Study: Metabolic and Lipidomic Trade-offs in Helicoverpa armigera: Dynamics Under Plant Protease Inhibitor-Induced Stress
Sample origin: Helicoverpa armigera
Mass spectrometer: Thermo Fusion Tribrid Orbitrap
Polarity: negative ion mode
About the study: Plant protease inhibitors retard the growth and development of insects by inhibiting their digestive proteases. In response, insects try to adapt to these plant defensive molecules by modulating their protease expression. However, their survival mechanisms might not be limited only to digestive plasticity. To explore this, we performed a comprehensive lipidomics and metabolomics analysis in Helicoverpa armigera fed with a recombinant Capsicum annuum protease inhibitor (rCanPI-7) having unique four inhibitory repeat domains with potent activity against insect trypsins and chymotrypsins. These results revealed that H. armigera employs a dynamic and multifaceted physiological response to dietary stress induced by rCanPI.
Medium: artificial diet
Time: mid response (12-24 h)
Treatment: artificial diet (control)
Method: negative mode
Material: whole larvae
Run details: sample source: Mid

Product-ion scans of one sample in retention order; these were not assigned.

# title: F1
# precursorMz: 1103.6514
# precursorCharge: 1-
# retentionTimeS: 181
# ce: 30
m/z	Relative intensity
112.9856	100
255.2332	39
353.1713	20
398.8109	20
406.3681	25
430.1222	22
480.3118	24
715.7227	19

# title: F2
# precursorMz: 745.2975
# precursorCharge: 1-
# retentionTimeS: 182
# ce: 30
m/z	Relative intensity
112.9854	100
113.9889	10
174.8508	7
207.7809	8
265.1236	9
306.0923	7
355.1024	9
406.8604	10
647.3010	10

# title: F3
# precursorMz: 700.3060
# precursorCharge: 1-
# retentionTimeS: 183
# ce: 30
m/z	Relative intensity
112.9854	100
247.2295	6
269.9009	6
274.9109	6
279.2342	7
286.0535	5
415.0592	6
489.9108	7
538.2601	7
585.7302	7
663.5751	6

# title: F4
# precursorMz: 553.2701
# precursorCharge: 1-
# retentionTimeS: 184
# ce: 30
m/z	Relative intensity
82.8855	4
138.1043	4
180.1656	4
267.2341	7
268.2366	7
279.8255	4
290.7195	4
325.9188	4
406.2752	5
485.2826	100
506.3002	4
507.3258	9

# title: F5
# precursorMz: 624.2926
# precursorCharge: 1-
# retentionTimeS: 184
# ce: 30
m/z	Relative intensity
115.8968	18
128.9593	31
139.1132	19
148.8104	26
148.8166	37
148.8223	37
148.8278	34
148.8347	98
148.8406	37
148.8463	44
148.8520	32
148.8578	30
255.2327	100
464.1236	21
480.3117	35
486.2804	21
492.3051	23
496.3589	21

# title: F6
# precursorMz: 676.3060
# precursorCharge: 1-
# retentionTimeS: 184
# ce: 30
m/z	Relative intensity
112.9855	100
180.9725	3
255.2338	3
627.8306	2

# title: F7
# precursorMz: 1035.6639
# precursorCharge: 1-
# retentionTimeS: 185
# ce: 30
m/z	Relative intensity
84.0267	6
119.0277	6
137.0250	6
155.0019	7
255.2329	100
334.1423	8
388.0688	8
407.2194	7
438.6913	8
446.8064	7
480.3087	51

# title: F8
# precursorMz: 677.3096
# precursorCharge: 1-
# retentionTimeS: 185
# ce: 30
m/z	Relative intensity
88.0350	6
99.9040	6
112.9855	100
113.9889	7
298.3699	6
407.1202	7
543.1865	6
665.6443	6

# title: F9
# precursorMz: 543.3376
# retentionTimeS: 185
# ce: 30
m/z	Relative intensity
107.0305	6
190.9578	6
222.0871	7
255.2330	48
256.2364	100
257.2393	51
258.2418	32
287.7984	8
339.1996	15
407.2917	68
481.3132	7
483.3186	8
485.2831	12

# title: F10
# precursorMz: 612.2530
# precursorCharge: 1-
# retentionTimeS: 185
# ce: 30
m/z	Relative intensity
90.0603	4
97.9835	4
116.9281	4
120.9392	4
121.8772	5
152.9954	5
196.0379	6
279.2329	100
352.8943	4
356.8045	5
408.2957	6
476.2788	45
486.2851	10
544.2665	12

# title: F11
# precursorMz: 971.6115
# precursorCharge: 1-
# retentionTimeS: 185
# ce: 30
m/z	Relative intensity
110.0226	9
140.1565	9
197.9905	9
251.8221	10
255.2328	9
279.2329	100
361.0565	10
406.8785	11
476.2807	38
835.4985	11

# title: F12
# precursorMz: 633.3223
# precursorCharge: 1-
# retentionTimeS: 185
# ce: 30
m/z	Relative intensity
112.9854	100
148.8070	16
148.8160	30
148.8246	36
148.8336	69
148.8427	30
148.8508	25
148.8599	17
148.8681	18
148.8931	14
195.7679	15
247.7575	13
265.9236	13
305.1860	13
382.7152	14
394.8327	16
469.8996	13
614.9975	14

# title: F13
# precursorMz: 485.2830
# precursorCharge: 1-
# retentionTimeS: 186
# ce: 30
m/z	Relative intensity
485.2006	1
485.2826	100
485.3658	1

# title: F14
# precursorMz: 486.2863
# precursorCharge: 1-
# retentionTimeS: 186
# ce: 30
m/z	Relative intensity
173.4878	2
486.2859	100

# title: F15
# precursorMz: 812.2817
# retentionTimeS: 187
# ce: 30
m/z	Relative intensity
82.9575	8
112.9855	100
148.8151	13
148.8210	17
148.8273	12
148.8332	40
148.8393	17
148.8452	18
148.8511	13
180.9726	21
201.7689	8
228.1339	8
248.9612	13
261.2113	8
266.0729	8
383.2462	8
485.2821	8
546.7655	9
586.9364	9

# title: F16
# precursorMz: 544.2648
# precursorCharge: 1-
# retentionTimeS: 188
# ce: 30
m/z	Relative intensity
152.9955	4
196.0378	4
214.0485	5
279.2329	100
408.2962	4
476.2784	12
544.2636	2

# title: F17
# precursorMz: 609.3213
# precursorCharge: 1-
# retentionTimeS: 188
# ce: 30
m/z	Relative intensity
81.9761	5
112.9854	100
113.9892	6
153.1980	7
189.7746	6
233.9675	6
274.7923	7
313.2387	10
485.2810	9
486.2854	38
541.2811	7

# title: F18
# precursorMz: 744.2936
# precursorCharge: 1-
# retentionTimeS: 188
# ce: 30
m/z	Relative intensity
112.9855	100
166.9192	4
180.9730	9
182.1299	5
189.9893	4
224.0842	4
307.3114	4
322.6543	4
407.2120	5
464.7137	4
631.9654	5
723.4139	4

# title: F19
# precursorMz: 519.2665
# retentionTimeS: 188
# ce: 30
m/z	Relative intensity
127.0510	3
145.0615	5
365.2808	5
383.2915	100

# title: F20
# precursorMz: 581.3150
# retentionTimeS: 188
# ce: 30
m/z	Relative intensity
177.1986	3
182.8875	3
202.0551	2
212.7583	3
256.0033	3
349.1588	3
363.1697	3
449.2322	4
467.2434	39
485.2824	100

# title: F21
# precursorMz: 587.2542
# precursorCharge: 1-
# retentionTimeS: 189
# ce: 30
m/z	Relative intensity
112.9850	3
114.0893	2
127.0511	2
145.0615	4
183.8827	2
238.0411	2
306.2997	2
365.2821	2
383.2916	100
409.1636	2
451.2787	2
473.2625	3

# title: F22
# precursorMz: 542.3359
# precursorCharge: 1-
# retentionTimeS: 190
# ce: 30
m/z	Relative intensity
90.0837	2
152.9957	3
154.8794	2
234.0604	2
239.1145	3
255.2330	100
256.2365	100
257.2393	88
294.0083	3
468.4115	3
480.3088	3
482.3146	15

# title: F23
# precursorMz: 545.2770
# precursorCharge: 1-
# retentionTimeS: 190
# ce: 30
m/z	Relative intensity
76.9468	9
78.0397	8
163.0764	100
224.7378	11
230.9677	9
261.8853	9
279.2333	39
280.2366	97
477.2827	14

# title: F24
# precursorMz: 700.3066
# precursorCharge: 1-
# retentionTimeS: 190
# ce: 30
m/z	Relative intensity
112.9855	100
125.8894	9
239.2277	8
296.2465	9
335.0535	10
336.3857	9

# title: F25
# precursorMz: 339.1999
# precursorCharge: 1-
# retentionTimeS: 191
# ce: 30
m/z	Relative intensity
84.8814	2
106.8451	2
111.9946	2
183.0121	3
295.2639	4
339.1997	100

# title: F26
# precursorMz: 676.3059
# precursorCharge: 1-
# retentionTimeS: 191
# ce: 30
m/z	Relative intensity
89.9381	4
112.9855	100
142.0761	3
217.0635	4
223.2497	4
255.2333	5
477.2636	4

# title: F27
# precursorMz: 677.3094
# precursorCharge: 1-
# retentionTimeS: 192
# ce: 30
m/z	Relative intensity
112.9857	100
197.9172	17
199.7926	17
275.1954	17
307.8857	21
347.0229	19
413.6632	21
567.7578	21

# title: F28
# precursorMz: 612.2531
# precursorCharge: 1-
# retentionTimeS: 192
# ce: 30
m/z	Relative intensity
94.0430	6
103.8754	7
106.9179	7
141.1548	7
196.0382	8
212.8874	8
249.8262	7
252.9506	8
279.2329	100
335.2547	7
404.7606	8
408.2959	10
408.3636	9
408.3934	10
442.8032	8
464.4727	7
474.9365	7
476.2792	59
520.1470	7
544.2638	8

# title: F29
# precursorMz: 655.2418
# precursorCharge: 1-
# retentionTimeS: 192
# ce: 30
m/z	Relative intensity
112.9852	14
193.9834	9
201.7999	10
324.8091	8
383.2912	100
407.0541	10
473.2613	21

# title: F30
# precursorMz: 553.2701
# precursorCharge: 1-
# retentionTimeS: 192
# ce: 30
m/z	Relative intensity
152.1425	6
205.8671	6
268.2354	11
285.7236	7
407.7606	10
453.0021	8
485.2824	100
507.3260	9
514.6102	8

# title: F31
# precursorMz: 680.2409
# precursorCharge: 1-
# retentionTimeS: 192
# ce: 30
m/z	Relative intensity
111.8400	17
130.8872	25
154.9695	17
158.9788	25
168.7920	20
178.9487	18
185.8307	19
243.2708	22
279.2327	100
476.2814	71
530.7307	21
618.1581	22

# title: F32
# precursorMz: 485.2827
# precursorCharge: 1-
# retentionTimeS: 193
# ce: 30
m/z	Relative intensity
485.1996	1
485.2826	100
485.3658	1

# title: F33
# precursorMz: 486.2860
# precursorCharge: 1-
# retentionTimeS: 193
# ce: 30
m/z	Relative intensity
173.4880	3
324.0831	1
486.2859	100

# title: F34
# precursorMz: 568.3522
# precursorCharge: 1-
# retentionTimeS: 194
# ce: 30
m/z	Relative intensity
242.0799	4
281.2487	78
282.2520	88
283.2550	100
508.3311	17

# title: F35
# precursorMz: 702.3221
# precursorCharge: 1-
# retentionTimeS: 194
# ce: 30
m/z	Relative intensity
112.9854	100
180.9725	3
281.2486	6

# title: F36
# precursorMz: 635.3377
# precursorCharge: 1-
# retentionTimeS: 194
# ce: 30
m/z	Relative intensity
112.9854	100
113.9887	9
148.8139	3
148.8311	10
148.8437	4
281.2498	3
282.2519	4

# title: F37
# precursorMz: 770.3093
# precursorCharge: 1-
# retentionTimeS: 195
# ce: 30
m/z	Relative intensity
101.1062	2
112.9854	100
164.0475	2
180.9726	11
324.7369	3
518.0478	3
658.1400	3
675.9796	3

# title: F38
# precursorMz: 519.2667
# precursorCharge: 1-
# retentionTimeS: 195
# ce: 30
m/z	Relative intensity
75.9056	4
123.8374	6
130.0556	6
145.8361	5
201.1154	5
218.9217	5
266.9836	6
292.3394	6
309.8808	6
347.9963	6
383.2914	100

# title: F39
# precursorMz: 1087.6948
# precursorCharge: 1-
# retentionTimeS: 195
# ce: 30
m/z	Relative intensity
242.0793	4
281.2486	100
506.3251	46

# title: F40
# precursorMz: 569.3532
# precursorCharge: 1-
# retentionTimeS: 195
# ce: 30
m/z	Relative intensity
244.0852	2
281.2487	39
282.2519	100
283.2549	59
284.2578	45
507.3288	3
509.3344	15

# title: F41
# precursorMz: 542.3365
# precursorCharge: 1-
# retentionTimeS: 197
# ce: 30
m/z	Relative intensity
88.9359	3
137.8594	3
161.9257	3
202.9160	3
209.0785	3
224.0693	5
225.0731	6
226.0739	3
255.2330	87
256.2363	100
257.2393	95
286.1963	3
439.9392	3
480.3102	5
481.3121	7
482.3155	55

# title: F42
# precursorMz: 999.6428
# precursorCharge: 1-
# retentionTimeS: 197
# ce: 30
m/z	Relative intensity
214.0487	3
281.2485	100
478.2937	16

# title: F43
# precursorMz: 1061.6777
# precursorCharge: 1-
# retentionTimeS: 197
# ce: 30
m/z	Relative intensity
237.2503	3
240.1466	4
255.2330	71
257.8944	5
281.2486	100
397.8510	4
409.4139	5
409.4418	5
433.4166	4
480.3095	70
506.3241	53
566.9166	4
773.3356	4

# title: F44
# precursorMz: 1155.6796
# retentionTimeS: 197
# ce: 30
m/z	Relative intensity
76.0207	8
112.9854	100
123.1671	7
180.8581	7
248.2714	8
281.2487	41
297.1769	7
331.2219	7
337.0116	7
491.3848	8
506.3254	22
948.8417	9
1003.7161	8
1096.6592	8

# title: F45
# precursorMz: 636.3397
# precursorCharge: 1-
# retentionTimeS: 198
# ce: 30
m/z	Relative intensity
76.9147	7
112.9854	100
113.9884	11
114.9895	16
148.8102	10
148.8175	18
148.8252	15
148.8335	40
148.8415	21
148.8492	15
148.8564	11
148.8715	8
150.8196	6
261.0004	7
281.2489	11
353.9249	6
379.2389	7
518.8066	7

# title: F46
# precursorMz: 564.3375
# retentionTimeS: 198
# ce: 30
m/z	Relative intensity
224.0692	5
242.0800	2
279.2328	100
504.3094	20

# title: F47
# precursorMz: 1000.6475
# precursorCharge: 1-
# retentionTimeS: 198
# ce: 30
m/z	Relative intensity
214.0481	5
281.2486	100
282.2520	58
478.2941	14
479.2973	12

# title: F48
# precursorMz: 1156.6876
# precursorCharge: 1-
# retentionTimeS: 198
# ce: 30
m/z	Relative intensity
75.9028	10
112.9855	100
114.0343	11
148.0271	12
281.2481	15
405.9787	14
460.9320	12
507.3270	15
761.2439	11
762.3153	13
860.0325	13
1027.3705	12
1144.5344	11

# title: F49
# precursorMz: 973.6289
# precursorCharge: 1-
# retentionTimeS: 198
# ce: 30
m/z	Relative intensity
86.0654	3
189.0514	3
196.0376	6
224.2026	3
255.2330	40
281.2486	100
383.2904	7
384.2942	6
405.6756	4
435.2279	3
452.2779	24
478.2935	11
536.6671	3
551.0819	3
591.5999	3
616.9098	3

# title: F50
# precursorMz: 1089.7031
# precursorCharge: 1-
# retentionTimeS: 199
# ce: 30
m/z	Relative intensity
81.0541	4
94.9289	4
110.9257	4
281.2486	100
282.2519	72
283.2537	21
490.5329	5
506.3253	30
507.3284	40
508.3316	19
692.4414	5

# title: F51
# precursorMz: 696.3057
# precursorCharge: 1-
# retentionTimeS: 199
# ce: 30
m/z	Relative intensity
77.9706	3
92.8616	3
99.9879	3
100.8854	3
102.0541	3
134.8548	3
146.9610	40
174.9560	100
187.7990	4
216.8973	3
245.0912	3
449.5256	4
580.2479	4

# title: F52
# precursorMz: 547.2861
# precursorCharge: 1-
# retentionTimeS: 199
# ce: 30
m/z	Relative intensity
214.0486	3
281.2487	40
282.2520	100
479.2969	9

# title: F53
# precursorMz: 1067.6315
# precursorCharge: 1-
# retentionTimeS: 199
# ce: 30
m/z	Relative intensity
211.8541	2
281.2487	100
308.9372	3
396.1902	2
408.3309	3
414.3793	2
478.2938	47
648.1561	2
685.4640	2
699.1868	2
736.3378	2
763.9899	2
972.8154	2
972.9278	2

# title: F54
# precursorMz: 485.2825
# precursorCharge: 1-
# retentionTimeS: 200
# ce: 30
m/z	Relative intensity
485.2827	100

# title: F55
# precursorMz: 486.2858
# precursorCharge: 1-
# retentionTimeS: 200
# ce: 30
m/z	Relative intensity
95.8975	1
97.0242	1
109.9383	1
215.8805	1
229.0786	1
405.9549	1
453.0602	1
486.2859	100

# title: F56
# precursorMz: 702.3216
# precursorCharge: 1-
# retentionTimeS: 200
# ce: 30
m/z	Relative intensity
112.9855	100
180.9729	4
281.2486	5

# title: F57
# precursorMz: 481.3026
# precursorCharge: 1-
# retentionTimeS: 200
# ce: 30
m/z	Relative intensity
89.0507	2
110.9439	2
112.9701	2
135.0006	2
154.0406	2
255.2332	4
256.2364	11
281.2487	26
282.2520	100
283.2551	55
284.2578	80
322.7156	3
439.0896	2
451.2730	3

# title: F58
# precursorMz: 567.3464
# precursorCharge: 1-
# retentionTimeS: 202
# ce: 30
m/z	Relative intensity
242.0800	3
281.2492	54
282.2520	100
507.3289	12

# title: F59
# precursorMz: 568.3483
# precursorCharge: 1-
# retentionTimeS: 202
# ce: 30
m/z	Relative intensity
242.0801	3
243.0834	2
281.2488	89
282.2521	92
283.2550	100
507.3285	3
508.3315	20

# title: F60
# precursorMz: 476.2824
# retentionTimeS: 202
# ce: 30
m/z	Relative intensity
196.0380	6
214.0486	2
279.2329	100
476.2788	2

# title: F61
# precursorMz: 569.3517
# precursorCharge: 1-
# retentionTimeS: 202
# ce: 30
m/z	Relative intensity
244.0847	3
281.2486	44
282.2520	100
283.2549	58
284.2576	49
509.3341	14

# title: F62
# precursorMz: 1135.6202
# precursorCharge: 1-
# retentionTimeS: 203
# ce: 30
m/z	Relative intensity
137.0022	8
179.1019	6
230.8631	6
266.7151	7
281.2485	100
376.1852	7
407.8603	6
478.2937	74
541.7751	8
546.2776	8
687.9966	7
745.2443	8
961.9504	7

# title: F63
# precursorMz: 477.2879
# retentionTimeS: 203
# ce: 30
m/z	Relative intensity
196.0380	7
214.0479	2
279.2329	33
280.2364	100
477.2827	3
